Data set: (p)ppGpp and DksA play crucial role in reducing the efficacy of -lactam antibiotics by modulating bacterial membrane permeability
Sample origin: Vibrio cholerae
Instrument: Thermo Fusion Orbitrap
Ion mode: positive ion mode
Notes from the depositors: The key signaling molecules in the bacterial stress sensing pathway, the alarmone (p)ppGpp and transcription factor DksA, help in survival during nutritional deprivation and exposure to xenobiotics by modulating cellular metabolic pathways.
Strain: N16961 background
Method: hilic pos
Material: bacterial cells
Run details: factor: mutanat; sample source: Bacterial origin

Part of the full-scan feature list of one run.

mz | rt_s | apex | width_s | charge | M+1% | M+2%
796.785 | 102 | 5.4e4 | 7 | - | - | -
779.850 | 102 | 4.9e4 | 5 | - | - | -
798.781 | 102 | 4.7e4 | 7 | - | - | -
794.787 | 102 | 4.6e4 | 7 | - | - | -
484.254 | 102 | 4.2e4 | 27 | - | - | -
771.861 | 102 | 3.6e4 | 5 | - | - | -
817.714 | 102 | 3.3e4 | 7 | - | - | -
800.779 | 102 | 3.3e4 | 5 | - | - | -
819.711 | 102 | 3.1e4 | 7 | - | - | -
815.717 | 102 | 2.9e4 | 7 | - | - | -
792.790 | 102 | 2.6e4 | 5 | - | - | -
781.847 | 102 | 2.2e4 | 7 | - | - | -
801.740 | 102 | 2.2e4 | 7 | - | - | -
821.708 | 102 | 2.0e4 | 5 | - | - | -
840.641 | 102 | 1.9e4 | 9 | - | - | -
842.637 | 102 | 1.7e4 | 11 | - | - | -
836.646 | 102 | 1.7e4 | 9 | - | - | -
799.743 | 102 | 1.3e4 | 11 | - | - | -
820.672 | 102 | 1.2e4 | 11 | - | - | -
349.055 | 102 | 1.2e4 | 7 | - | - | -
813.719 | 102 | 1.2e4 | 9 | - | - | -
81.017 | 102 | 1.0e4 | 14 | - | - | -
681.484 | 102 | 9.9e3 | 34 | - | - | -
818.359 | 102 | 9.8e3 | 23 | - | - | -
100.112 | 102 | 7.5e3 | 21 | - | - | -
215.125 | 102 | 7.2e3 | 18 | - | - | -
334.764 | 102 | 6.7e3 | 7 | - | - | -
378.266 | 102 | 5.9e3 | 12 | - | - | -
116.053 | 102 | 5.6e3 | 27 | - | - | -
284.295 | 102 | 5.2e3 | 34 | - | - | -
759.223 | 102 | 4.7e3 | 21 | - | - | -
758.920 | 104 | 5.6e4 | 11 | - | - | -
750.932 | 104 | 5.5e4 | 9 | - | - | -
346.332 | 104 | 3.2e4 | 11 | - | - | -
760.917 | 104 | 2.8e4 | 9 | - | - | -
122.081 | 104 | 2.6e4 | 34 | - | - | -
301.114 | 104 | 2.3e4 | 12 | - | - | -
740.949 | 104 | 2.1e4 | 5 | - | - | -
736.955 | 104 | 1.7e4 | 5 | - | - | -
340.125 | 104 | 1.6e4 | 21 | - | - | -
430.961 | 104 | 1.6e4 | 12 | 3 | 56 | -
748.935 | 104 | 1.6e4 | 7 | - | - | -
584.453 | 104 | 1.4e4 | 5 | - | - | -
645.937 | 104 | 1.3e4 | 9 | - | - | -
374.363 | 104 | 1.0e4 | 11 | - | - | -
241.155 | 104 | 9.0e3 | 16 | - | - | -
402.212 | 104 | 7.2e3 | 23 | - | - | -
480.280 | 104 | 6.4e3 | 23 | - | - | -
436.254 | 104 | 6.2e3 | 27 | - | - | -
354.226 | 104 | 5.7e3 | 21 | - | - | -
192.175 | 104 | 4.6e3 | 7 | - | - | -
734.993 | 105 | 2.4e4 | 35 | - | - | -
572.990 | 105 | 2.2e4 | 18 | - | - | -
335.254 | 105 | 2.2e4 | 12 | - | - | -
202.180 | 105 | 9.8e3 | 23 | - | - | -
502.244 | 105 | 8.0e3 | 18 | - | - | -
280.163 | 105 | 6.1e3 | 90 | - | - | -
564.338 | 105 | 6.1e3 | 30 | - | - | -
221.111 | 105 | 5.7e3 | 7 | - | - | -
187.126 | 105 | 5.6e3 | 30 | - | - | -
287.222 | 105 | 5.5e3 | 25 | - | - | -
172.153 | 105 | 5.0e3 | 19 | - | - | -
251.150 | 107 | 1.1e4 | 21 | - | - | -
269.100 | 107 | 6.6e3 | 23 | - | - | -
90.055 | 107 | 6.4e3 | 9 | - | - | -
448.254 | 107 | 6.3e3 | 30 | - | - | -
359.984 | 107 | 6.1e3 | 23 | - | - | -
323.299 | 107 | 5.8e3 | 53 | - | - | -
282.279 | 107 | 5.3e3 | 12 | - | - | -
150.055 | 109 | 3.4e4 | 12 | - | - | -
343.296 | 109 | 1.7e4 | 11 | - | - | -
574.987 | 109 | 1.5e4 | 19 | - | - | -
154.086 | 109 | 5.8e3 | 9 | - | - | -
99.081 | 109 | 5.6e3 | 46 | - | - | -
623.996 | 109 | 4.9e3 | 7 | - | - | -
306.243 | 109 | 4.6e3 | 14 | - | - | -
265.196 | 111 | 3.6e4 | 9 | 2 | 38 | -
158.081 | 111 | 2.1e4 | 23 | - | - | -
504.348 | 111 | 1.9e4 | 16 | 2 | 68 | -
364.261 | 111 | 1.3e4 | 9 | - | - | -
314.342 | 111 | 8.7e3 | 11 | - | - | -
529.385 | 111 | 5.7e3 | 11 | - | - | -
176.092 | 113 | 3.3e4 | 16 | - | - | -
725.529 | 113 | 2.2e4 | 30 | - | - | -
466.983 | 113 | 6.8e3 | 30 | - | - | -
989.547 | 113 | 6.8e3 | 27 | - | - | -
139.050 | 114 | 2.7e4 | 30 | - | - | -
121.040 | 114 | 2.0e4 | 28 | - | - | -
170.081 | 114 | 1.7e4 | 14 | - | - | -
336.568 | 114 | 1.3e4 | 11 | - | - | -
727.526 | 114 | 8.6e3 | 23 | - | - | -
678.997 | 114 | 8.1e3 | 32 | - | - | -
415.977 | 114 | 4.7e3 | 16 | - | - | -
264.108 | 116 | 4.5e4 | 30 | - | - | -
286.310 | 116 | 2.2e4 | 16 | - | - | -
356.983 | 116 | 2.1e4 | 35 | - | - | -
720.019 | 116 | 1.9e4 | 35 | - | - | -
214.155 | 116 | 1.1e4 | 18 | - | - | -
887.534 | 116 | 1.0e4 | 30 | - | - | -
348.515 | 116 | 8.6e3 | 30 | - | - | -
148.097 | 116 | 6.8e3 | 12 | - | - | -
428.020 | 116 | 6.7e3 | 16 | - | - | -
376.015 | 116 | 6.2e3 | 25 | - | - | -
309.971 | 116 | 6.0e3 | 28 | - | - | -
343.006 | 116 | 5.7e3 | 19 | - | - | -
723.532 | 118 | 3.3e4 | 30 | - | - | -
561.526 | 118 | 3.2e4 | 34 | - | - | -
560.528 | 118 | 2.0e4 | 32 | - | - | -
313.546 | 118 | 1.3e4 | 19 | - | - | -
161.092 | 118 | 8.2e3 | 14 | - | - | -
719.539 | 118 | 8.1e3 | 28 | - | - | -
625.993 | 118 | 7.9e3 | 34 | - | - | -
431.016 | 118 | 7.9e3 | 27 | - | - | -
618.524 | 118 | 7.2e3 | 19 | - | - | -
290.002 | 118 | 6.4e3 | 28 | - | - | -
375.017 | 118 | 5.3e3 | 21 | - | - | -
724.031 | 118 | 5.0e3 | 9 | - | - | -
262.238 | 120 | 3.2e4 | 19 | 1 | 20 | -
884.538 | 120 | 2.4e4 | 32 | - | - | -
718.022 | 120 | 2.2e4 | 35 | - | - | -
882.541 | 120 | 2.2e4 | 32 | - | - | -
566.519 | 120 | 1.6e4 | 27 | - | - | -
108.993 | 120 | 1.1e4 | 30 | - | - | -
880.545 | 120 | 9.9e3 | 30 | - | - | -
680.993 | 120 | 9.2e3 | 32 | - | - | -
738.987 | 120 | 9.2e3 | 34 | - | - | -
252.973 | 120 | 5.8e3 | 27 | - | - | -
663.058 | 120 | 5.7e3 | 16 | - | - | -
168.961 | 120 | 5.0e3 | 27 | - | - | -
724.014 | 120 | 4.9e3 | 27 | - | - | -
360.977 | 121 | 4.1e4 | 43 | - | - | -
728.005 | 121 | 3.7e4 | 35 | - | - | -
883.540 | 121 | 2.5e4 | 32 | - | - | -
721.534 | 121 | 2.2e4 | 32 | - | - | -
303.979 | 121 | 1.6e4 | 30 | - | - | -
875.572 | 121 | 1.5e4 | 19 | 1 | 82 | -
551.560 | 121 | 1.4e4 | 18 | - | - | -
163.123 | 121 | 1.1e4 | 9 | - | - | -
197.973 | 121 | 1.0e4 | 30 | - | - | -
411.983 | 121 | 9.6e3 | 32 | - | - | -
199.970 | 121 | 8.4e3 | 32 | - | - | -
349.514 | 121 | 8.0e3 | 28 | - | - | -
403.515 | 121 | 6.4e3 | 23 | - | - | -
613.052 | 121 | 6.2e3 | 19 | - | - | -
401.518 | 121 | 5.9e3 | 27 | - | - | -
619.523 | 121 | 5.6e3 | 14 | - | - | -
471.557 | 123 | 4.0e4 | 19 | - | - | -
447.052 | 123 | 2.6e4 | 23 | - | - | -
980.080 | 123 | 2.4e4 | 19 | 1 | 94 | -
558.052 | 123 | 2.1e4 | 23 | - | - | -
548.066 | 123 | 1.7e4 | 23 | - | - | -
978.083 | 123 | 1.4e4 | 23 | - | - | -
720.536 | 123 | 1.2e4 | 30 | - | - | -
390.055 | 123 | 1.2e4 | 18 | - | - | -
716.562 | 123 | 9.9e3 | 14 | - | - | -
661.062 | 123 | 9.7e3 | 23 | - | - | -
484.019 | 123 | 9.6e3 | 27 | - | - | -
402.517 | 123 | 9.5e3 | 23 | - | - | -
527.556 | 123 | 8.4e3 | 21 | - | - | -
615.528 | 123 | 7.6e3 | 28 | - | - | -
377.014 | 123 | 7.4e3 | 28 | - | - | -
228.171 | 123 | 6.9e3 | 16 | - | - | -
614.530 | 123 | 6.4e3 | 18 | - | - | -
517.990 | 123 | 6.4e3 | 32 | - | - | -
991.543 | 123 | 5.7e3 | 14 | - | - | -
482.022 | 123 | 5.4e3 | 23 | - | - | -
369.545 | 123 | 4.6e3 | 11 | - | - | -
723.052 | 125 | 5.4e4 | 25 | - | - | -
450.048 | 125 | 3.9e4 | 23 | - | - | -
608.059 | 125 | 3.7e4 | 21 | - | - | -
366.549 | 125 | 3.6e4 | 21 | - | - | -
392.052 | 125 | 3.1e4 | 21 | - | - | -
885.537 | 125 | 2.7e4 | 30 | 1 | 68 | -
741.984 | 125 | 2.7e4 | 35 | - | - | -
421.549 | 125 | 1.5e4 | 19 | - | - | -
102.128 | 125 | 1.4e4 | 122 | - | - | -
872.576 | 125 | 1.4e4 | 18 | - | - | -
310.550 | 125 | 1.3e4 | 19 | - | - | -
443.058 | 125 | 1.3e4 | 16 | - | - | -
416.557 | 125 | 1.2e4 | 21 | - | - | -
525.559 | 125 | 1.1e4 | 25 | - | - | -
502.052 | 125 | 9.6e3 | 19 | - | - | -
929.074 | 125 | 9.5e3 | 19 | - | - | -
616.527 | 125 | 9.2e3 | 30 | - | - | -
429.019 | 125 | 8.6e3 | 28 | - | - | -
247.101 | 125 | 7.6e3 | 28 | - | - | -
492.249 | 125 | 7.5e3 | 7 | - | - | -
685.568 | 125 | 6.2e3 | 19 | - | - | -
985.073 | 125 | 5.8e3 | 14 | - | - | -
740.566 | 125 | 5.7e3 | 19 | - | - | -
522.597 | 125 | 4.7e3 | 14 | - | - | -
503.051 | 127 | 5.5e4 | 23 | - | - | -
562.525 | 127 | 4.5e4 | 34 | - | - | -
418.554 | 127 | 4.1e4 | 21 | - | - | -
419.552 | 127 | 4.1e4 | 19 | - | - | -
364.552 | 127 | 4.0e4 | 21 | - | - | -
417.555 | 127 | 3.4e4 | 18 | - | - | -
549.065 | 127 | 3.2e4 | 19 | - | - | -
819.074 | 127 | 3.0e4 | 21 | 1 | 20 | 94
722.533 | 127 | 2.9e4 | 32 | - | - | -
565.521 | 127 | 2.7e4 | 32 | - | - | -
420.551 | 127 | 2.4e4 | 19 | - | - | -
552.559 | 127 | 2.4e4 | 19 | - | - | -
470.558 | 127 | 2.2e4 | 19 | - | - | -
337.052 | 127 | 2.1e4 | 19 | - | - | -
873.575 | 127 | 2.0e4 | 16 | 1 | 67 | -
716.026 | 127 | 2.0e4 | 34 | - | - | -
394.049 | 127 | 1.9e4 | 23 | - | - | -
979.082 | 127 | 1.9e4 | 21 | - | - | -
194.070 | 127 | 1.9e4 | 21 | - | - | -
505.048 | 127 | 1.7e4 | 21 | - | - | -
726.528 | 127 | 1.7e4 | 23 | - | - | -
362.974 | 127 | 1.7e4 | 37 | - | - | -
196.067 | 127 | 1.6e4 | 19 | - | - | -
714.029 | 127 | 1.3e4 | 34 | - | - | -
977.085 | 127 | 1.1e4 | 19 | - | - | -
815.079 | 127 | 1.1e4 | 21 | - | - | -
422.548 | 127 | 1.0e4 | 19 | - | - | -
368.546 | 127 | 9.4e3 | 19 | - | - | -
540.331 | 127 | 8.9e3 | 16 | - | - | -
617.526 | 127 | 8.2e3 | 30 | - | - | -
284.047 | 127 | 8.1e3 | 21 | - | - | -
870.579 | 127 | 7.7e3 | 14 | - | - | -
314.544 | 127 | 7.7e3 | 14 | - | - | -
528.554 | 127 | 7.4e3 | 9 | - | - | -
362.555 | 127 | 7.1e3 | 9 | - | - | -
710.571 | 127 | 7.0e3 | 18 | - | - | -
925.080 | 127 | 6.8e3 | 16 | - | - | -
888.532 | 127 | 6.6e3 | 28 | - | - | -
686.565 | 127 | 6.5e3 | 12 | - | - | -
521.984 | 127 | 6.5e3 | 32 | - | - | -
399.042 | 127 | 6.1e3 | 7 | - | - | -
662.061 | 129 | 6.3e4 | 25 | - | - | -
656.070 | 129 | 4.9e4 | 25 | - | - | -
365.550 | 129 | 4.8e4 | 18 | - | - | -
563.524 | 129 | 4.4e4 | 34 | - | - | -
870.080 | 129 | 4.0e4 | 18 | - | - | -
564.522 | 129 | 4.0e4 | 32 | - | - | -
339.049 | 129 | 3.9e4 | 23 | - | - | -
88.064 | 129 | 3.9e4 | 23 | - | - | -
664.058 | 129 | 3.2e4 | 23 | - | - | -
473.554 | 129 | 3.2e4 | 23 | - | - | -
234.041 | 129 | 2.6e4 | 23 | - | - | -
363.554 | 129 | 2.3e4 | 19 | - | - | -
817.077 | 129 | 2.3e4 | 18 | - | - | -
553.557 | 129 | 2.2e4 | 18 | - | - | -
341.045 | 129 | 2.0e4 | 21 | - | - | -
311.549 | 129 | 1.9e4 | 21 | - | - | -
713.566 | 129 | 1.9e4 | 19 | - | - | -
881.543 | 129 | 1.8e4 | 32 | - | - | -
869.081 | 129 | 1.8e4 | 19 | - | - | -
202.180 | 129 | 1.7e4 | 11 | - | - | -
714.564 | 129 | 1.6e4 | 19 | - | - | -
712.568 | 129 | 1.5e4 | 18 | - | - | -
307.973 | 129 | 1.5e4 | 34 | - | - | -
312.547 | 129 | 1.5e4 | 19 | - | - | -
554.556 | 129 | 1.4e4 | 25 | - | - | -
475.551 | 129 | 1.4e4 | 18 | - | - | -
555.555 | 129 | 1.1e4 | 16 | - | - | -
711.568 | 129 | 1.0e4 | 21 | - | - | -
469.560 | 129 | 9.1e3 | 21 | - | - | -
524.561 | 129 | 8.9e3 | 19 | - | - | -
430.017 | 129 | 8.7e3 | 23 | - | - | -
559.529 | 129 | 8.5e3 | 23 | - | - | -
483.020 | 129 | 7.9e3 | 30 | - | - | -
183.035 | 129 | 7.6e3 | 19 | - | - | -
456.519 | 129 | 7.3e3 | 19 | - | - | -
606.562 | 129 | 7.1e3 | 14 | - | - | -
682.991 | 129 | 6.2e3 | 34 | - | - | -
198.064 | 129 | 6.0e3 | 18 | - | - | -
389.057 | 130 | 6.4e4 | 23 | - | - | -
232.044 | 130 | 6.2e4 | 23 | - | - | -
181.038 | 130 | 5.8e4 | 23 | - | - | -
603.066 | 130 | 5.8e4 | 23 | 1 | 56 | -
442.060 | 130 | 4.9e4 | 23 | - | - | -
495.063 | 130 | 3.9e4 | 23 | - | - | -
230.047 | 130 | 3.8e4 | 25 | - | - | -
344.041 | 130 | 3.3e4 | 19 | - | - | -
71.037 | 130 | 2.4e4 | 21 | - | - | -
397.045 | 130 | 2.2e4 | 23 | - | - | -
474.553 | 130 | 2.1e4 | 18 | - | - | -
823.067 | 130 | 2.1e4 | 19 | - | - | -
367.548 | 130 | 2.1e4 | 19 | - | - | -
90.061 | 130 | 1.7e4 | 23 | - | - | -
291.038 | 130 | 1.5e4 | 19 | - | - | -
601.069 | 130 | 1.4e4 | 23 | - | - | -
666.054 | 130 | 1.3e4 | 21 | - | - | -
452.045 | 130 | 1.2e4 | 18 | - | - | -
91.967 | 130 | 1.2e4 | 35 | - | - | -
871.577 | 130 | 1.2e4 | 23 | - | - | -
73.034 | 130 | 1.1e4 | 21 | - | - | -
725.050 | 130 | 1.1e4 | 16 | - | - | -
286.044 | 130 | 1.0e4 | 21 | - | - | -
519.986 | 130 | 9.8e3 | 32 | - | - | -
825.064 | 130 | 9.8e3 | 18 | - | - | -
249.070 | 130 | 8.5e3 | 21 | - | - | -
105.090 | 130 | 8.3e3 | 23 | - | - | -
567.518 | 130 | 8.0e3 | 30 | - | - | -
743.982 | 130 | 7.5e3 | 30 | - | - | -
927.077 | 130 | 7.3e3 | 16 | - | - | -
192.175 | 130 | 6.4e3 | 9 | - | - | -
884.039 | 130 | 6.3e3 | 14 | - | - | -
976.087 | 130 | 5.7e3 | 9 | - | - | -
563.024 | 130 | 5.3e3 | 19 | - | - | -
728.524 | 130 | 5.2e3 | 12 | - | - | -
396.046 | 130 | 4.7e3 | 11 | - | - | -
472.555 | 132 | 3.7e4 | 21 | - | - | -
724.530 | 132 | 2.9e4 | 30 | - | - | -
305.976 | 132 | 2.1e4 | 34 | - | - | -
732.996 | 132 | 1.9e4 | 35 | - | - | -
526.557 | 132 | 1.2e4 | 21 | - | - | -
990.545 | 132 | 9.1e3 | 18 | - | - | -
722.016 | 134 | 1.1e4 | 34 | - | - | -
138.055 | 134 | 5.7e3 | 12 | - | - | -
156.984 | 136 | 1.7e4 | 41 | - | - | -
628.383 | 136 | 1.5e4 | 21 | 2 | 70 | -
650.396 | 136 | 1.5e4 | 18 | - | - | -
426.262 | 136 | 1.4e4 | 16 | - | - | -
584.858 | 136 | 8.4e3 | 12 | - | - | -
738.448 | 136 | 7.7e3 | 19 | - | - | -
158.096 | 136 | 5.4e3 | 39 | - | - | -
228.087 | 136 | 5.0e3 | 12 | - | - | -
773.858 | 137 | 6.5e4 | 9 | - | - | -
750.932 | 137 | 5.2e4 | 7 | - | - | -
360.202 | 137 | 4.2e4 | 9 | - | - | -
779.850 | 137 | 4.1e4 | 9 | - | - | -
738.951 | 137 | 2.6e4 | 7 | - | - | -
760.917 | 137 | 2.6e4 | 7 | - | - | -
130.086 | 137 | 2.1e4 | 11 | - | - | -
761.878 | 137 | 2.1e4 | 7 | - | - | -
781.847 | 137 | 2.0e4 | 7 | - | - | -
235.119 | 137 | 1.8e4 | 12 | - | - | -
759.881 | 137 | 1.8e4 | 7 | - | - | -
606.370 | 137 | 1.5e4 | 18 | 2 | 45 | -
694.422 | 137 | 1.1e4 | 19 | 2 | 102 | -
215.125 | 137 | 9.5e3 | 18 | - | - | -
173.092 | 137 | 9.2e3 | 30 | - | - | -
143.082 | 137 | 6.6e3 | 16 | - | - | -
132.102 | 137 | 6.3e3 | 21 | - | - | -
398.242 | 137 | 6.2e3 | 16 | - | - | -
611.185 | 137 | 5.7e3 | 19 | - | - | -
562.845 | 137 | 5.7e3 | 21 | - | - | -
134.063 | 137 | 4.9e3 | 43 | - | - | -
189.890 | 137 | 4.6e3 | 12 | - | - | -
524.307 | 137 | 4.6e3 | 21 | - | - | -
796.785 | 139 | 6.2e4 | 7 | - | - | -
473.265 | 139 | 5.1e4 | 11 | 1 | 37 | -
798.782 | 139 | 5.0e4 | 7 | - | - | -
794.787 | 139 | 4.4e4 | 7 | - | - | -
326.378 | 139 | 4.0e4 | 9 | - | - | -
817.714 | 139 | 3.9e4 | 9 | - | - | -
819.711 | 139 | 3.7e4 | 11 | - | - | -
193.108 | 139 | 3.2e4 | 14 | - | - | -
840.641 | 139 | 3.1e4 | 12 | - | - | -
838.643 | 139 | 3.0e4 | 11 | - | - | -
771.861 | 139 | 3.0e4 | 7 | - | - | -
815.717 | 139 | 2.7e4 | 12 | - | - | -
821.708 | 139 | 2.7e4 | 11 | - | - | -
800.779 | 139 | 2.7e4 | 7 | - | - | -
801.740 | 139 | 2.3e4 | 9 | - | - | -
859.573 | 139 | 2.2e4 | 12 | - | - | -
836.646 | 139 | 2.1e4 | 12 | - | - | -
449.349 | 139 | 2.1e4 | 14 | - | - | -
244.264 | 139 | 2.1e4 | 11 | - | - | -
538.244 | 139 | 2.0e4 | 7 | - | - | -
843.598 | 139 | 1.9e4 | 11 | - | - | -
803.737 | 139 | 1.9e4 | 9 | - | - | -
822.669 | 139 | 1.8e4 | 11 | - | - | -
178.951 | 139 | 1.7e4 | 7 | - | - | -
842.638 | 139 | 1.6e4 | 11 | - | - | -
799.743 | 139 | 1.6e4 | 9 | - | - | -
813.719 | 139 | 1.6e4 | 11 | - | - | -
672.409 | 139 | 1.5e4 | 14 | 2 | 78 | -
258.108 | 139 | 1.4e4 | 12 | - | - | -
805.734 | 139 | 1.3e4 | 5 | - | - | -
802.776 | 139 | 1.3e4 | 7 | - | - | -
216.159 | 139 | 1.3e4 | 21 | - | - | -
823.706 | 139 | 1.2e4 | 9 | - | - | -
826.664 | 139 | 1.0e4 | 18 | - | - | -
834.649 | 139 | 1.0e4 | 11 | - | - | -
841.602 | 139 | 8.8e3 | 21 | - | - | -
844.635 | 139 | 7.9e3 | 12 | - | - | -
169.134 | 139 | 7.3e3 | 44 | - | - | -
556.275 | 139 | 7.3e3 | 175 | - | - | -
230.248 | 139 | 6.1e3 | 7 | - | - | -
855.578 | 139 | 5.6e3 | 9 | - | - | -
759.222 | 139 | 5.6e3 | 28 | - | - | -
222.796 | 139 | 5.6e3 | 11 | - | - | -
186.828 | 141 | 2.8e4 | 25 | - | - | -
150.077 | 141 | 2.7e4 | 16 | - | - | -
302.207 | 141 | 2.3e4 | 12 | - | - | -
287.269 | 141 | 1.8e4 | 11 | - | - | -
824.666 | 141 | 1.6e4 | 11 | - | - | -
861.570 | 141 | 1.6e4 | 12 | - | - | -
857.576 | 141 | 1.4e4 | 14 | - | - | -
845.596 | 141 | 1.3e4 | 11 | - | - | -
820.672 | 141 | 1.3e4 | 11 | - | - | -
119.060 | 141 | 1.3e4 | 11 | - | - | -
125.036 | 141 | 1.2e4 | 7 | - | - | -
252.109 | 141 | 1.2e4 | 11 | - | - | -
